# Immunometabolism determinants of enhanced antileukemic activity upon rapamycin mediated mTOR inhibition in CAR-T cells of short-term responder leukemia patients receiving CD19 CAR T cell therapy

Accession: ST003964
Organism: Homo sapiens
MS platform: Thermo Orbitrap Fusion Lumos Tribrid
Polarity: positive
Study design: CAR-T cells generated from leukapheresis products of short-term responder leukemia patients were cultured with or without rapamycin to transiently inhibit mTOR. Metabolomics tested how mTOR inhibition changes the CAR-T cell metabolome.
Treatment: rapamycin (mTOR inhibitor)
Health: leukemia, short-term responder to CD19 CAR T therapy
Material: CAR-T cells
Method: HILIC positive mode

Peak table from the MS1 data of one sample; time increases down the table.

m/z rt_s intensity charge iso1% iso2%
500.9916 647 1.1e5 - - -
292.9599 647 7.9e5 - - -
226.9880 647 5.3e5 - - -
508.9904 647 2.2e5 - - -
408.9599 647 1.9e5 - - -
538.9688 647 1.6e5 - - -
344.9845 648 8.2e5 1 10 -
128.9535 648 7.8e5 - - -
374.9625 648 4.2e5 - - -
426.9876 648 4.1e5 - - -
269.0122 648 2.9e5 - - -
104.9881 648 2.7e5 - - -
246.9511 648 2.2e5 - - -
217.1047 648 8.2e5 - - -
262.9817 648 7.5e5 - - -
104.9966 648 3.7e5 - - -
271.0013 648 3.3e5 - - -
326.9570 648 2.0e5 - - -
164.9300 648 1.5e5 - - -
282.9779 648 1.5e5 - - -
247.0040 648 1.5e5 - - -
299.0093 648 1.4e5 - - -
120.9662 648 1.3e5 - - -
104.9994 648 1.2e5 - - -
179.0354 649 1.3e6 - - -
181.0335 649 5.9e5 - - -
180.9785 649 3.3e5 - - -
162.0087 649 2.0e5 - - -
329.0060 649 1.5e5 - - -
165.0509 649 1.3e5 - - -
465.0399 650 8.2e5 - - -
547.0431 650 4.2e5 - - -
467.0491 650 2.9e5 - - -
276.9898 650 1.6e5 - - -
549.0520 650 1.5e5 - - -
194.1176 650 1.3e6 - - -
497.0759 650 3.3e5 - - -
300.0311 650 1.8e5 - - -
200.9966 650 1.6e5 - - -
333.0386 651 1.0e6 1 11 -
355.0204 651 8.0e5 1 9 -
81.0447 651 5.4e5 - - -
529.0802 651 5.3e5 - - -
311.0568 651 5.2e5 - - -
551.0622 651 4.6e5 - - -
124.0869 651 3.2e5 - - -
507.0979 651 2.4e5 1 45 -
340.0787 651 2.4e5 - - -
86.0964 651 2.3e5 - - -
747.1035 651 1.4e5 - - -
521.0359 651 1.4e5 - - -
725.1219 651 1.3e5 - - -
74.0964 651 1.0e6 - - -
559.1063 651 9.4e5 - - -
537.1245 651 5.4e5 - - -
125.1073 651 5.1e5 - - -
611.1145 651 4.3e5 - - -
279.0523 651 4.1e5 - - -
515.1424 651 3.5e5 - - -
319.1010 651 3.2e5 - - -
199.0534 651 3.0e5 - - -
429.0677 651 2.1e5 - - -
362.0606 651 2.1e5 - - -
246.0520 651 2.1e5 - - -
235.0052 651 1.9e5 - - -
139.1230 651 1.6e5 - - -
777.1290 651 1.5e5 - - -
711.1840 651 1.3e5 - - -
122.0812 651 1.3e5 - - -
196.0460 652 1.4e6 - - -
290.0784 652 1.2e6 1 9 -
589.1328 652 7.6e5 - - -
545.1690 652 7.5e5 - - -
581.0883 652 7.1e5 - - -
370.1057 652 6.8e5 - - -
348.1240 652 6.4e5 - - -
567.1508 652 6.4e5 - - -
218.0280 652 5.2e5 - - -
312.0603 652 4.7e5 - - -
224.0701 652 4.2e5 - - -
213.0232 652 4.1e5 - - -
392.0879 652 3.8e5 - - -
175.0674 652 3.5e5 - - -
523.1870 652 3.1e5 - - -
414.0699 652 2.2e5 - - -
202.2165 652 1.8e5 - - -
755.1471 652 1.7e5 - - -
486.1197 652 1.6e5 - - -
288.2536 652 1.5e5 - - -
588.1297 652 1.4e5 - - -
232.0589 652 1.3e5 - - -
310.2355 652 1.3e5 - - -
365.0915 652 1.2e5 - - -
373.1133 652 1.2e5 - - -
478.0740 652 1.2e5 - - -
166.0166 652 1.2e5 - - -
106.0862 653 6.0e5 - - -
186.2218 653 5.0e5 1 19 -
359.0397 653 1.6e5 - - -
317.0082 653 1.6e5 - - -
337.0579 653 1.6e5 - - -
282.0269 653 1.5e5 - - -
721.5059 653 1.3e5 1 72 -
257.0546 653 3.7e5 - - -
162.9978 653 2.5e5 - - -
266.0806 653 1.4e5 - - -
184.9798 653 1.2e5 - - -
181.0285 654 5.4e5 - - -
447.0761 654 7.6e5 - - -
299.0438 654 4.2e5 - - -
359.1246 654 2.0e5 - - -
81.0447 655 6.8e5 - - -
199.0012 655 4.0e5 - - -
95.0604 655 2.9e5 - - -
629.2263 656 5.2e5 - - -
279.0596 656 5.1e5 - - -
129.1022 656 9.3e5 - - -
302.1147 656 7.1e5 - - -
738.7861 656 6.7e5 - - -
515.1602 657 1.1e6 - - -
475.1890 657 8.2e5 - - -
748.2751 657 6.6e5 - - -
235.1838 657 5.4e5 - - -
497.1708 657 5.3e5 - - -
269.0805 657 4.0e5 - - -
97.0761 657 3.2e5 - - -
221.0954 657 1.3e6 - - -
451.1889 657 1.3e6 - - -
259.0724 657 1.1e6 - - -
195.0798 657 8.1e5 - - -
157.1335 657 7.7e5 - - -
241.0870 657 6.2e5 - - -
243.1282 657 6.1e5 - - -
99.0909 657 5.4e5 - - -
225.0903 657 5.1e5 - - -
242.0987 657 4.5e5 - - -
81.9204 657 4.5e5 - - -
369.2164 658 9.9e5 - - -
238.5996 658 5.9e5 - - -
239.6156 658 5.7e5 - - -
148.0427 658 5.6e5 - - -
99.0905 658 4.3e5 - - -
80.1310 658 3.6e5 - - -
737.7866 659 1.3e6 - - -
152.0372 659 9.8e5 - - -
178.2856 659 9.7e5 - - -
473.1712 660 1.1e6 - - -
711.2690 660 6.4e5 - - -
278.0656 660 5.6e5 - - -
235.0734 660 1.4e6 - - -
104.0706 660 4.0e5 - - -
760.2695 660 3.6e5 - - -
523.1648 660 3.5e5 - - -
512.1813 660 3.1e5 - - -
319.1410 660 2.8e5 - - -
781.2489 661 5.0e5 - - -
83.0603 661 1.3e6 - - -
95.0604 661 3.4e5 - - -
118.0862 661 2.9e5 - - -
803.2302 661 2.6e5 - - -
274.0833 662 1.3e6 - - -
447.0759 662 9.5e5 - - -
102.1277 662 7.9e5 - - -
257.0548 662 4.9e5 - - -
625.1527 662 2.1e5 - - -
241.1545 662 1.2e5 - - -
219.0313 663 2.7e5 - - -
529.0788 663 2.7e5 1 26 -
119.1260 663 1.3e5 - - -
362.9573 663 1.2e5 - - -
217.1047 664 7.8e5 - - -
296.0653 664 5.1e5 - - -
323.0624 664 1.8e5 - - -
219.0411 664 1.6e5 - - -
167.0229 664 1.5e5 - - -
448.0790 664 1.4e5 - - -
378.0683 664 1.2e5 - - -
433.0044 664 7.1e5 1 11 -
102.1277 664 6.0e5 - - -
344.9845 664 5.4e5 - - -
341.0284 664 3.1e5 - - -
173.0785 664 2.4e5 - - -
515.0073 664 2.1e5 - - -
145.9856 664 1.7e5 - - -
387.0548 664 1.7e5 - - -
180.0324 664 1.3e5 - - -
368.0473 664 1.2e5 - - -
125.1073 665 5.1e5 - - -
197.0591 665 4.5e5 - - -
86.0964 665 2.6e5 - - -
284.9725 665 2.6e5 - - -
241.0230 665 2.0e5 - - -
140.1046 665 1.8e5 - - -
423.0316 665 1.5e5 - - -
124.0869 666 3.7e5 - - -
265.1773 666 2.1e5 - - -
254.9829 666 1.8e5 - - -
202.9693 666 2.4e5 - - -
189.0049 666 1.7e5 - - -
292.9600 667 1.6e5 - - -
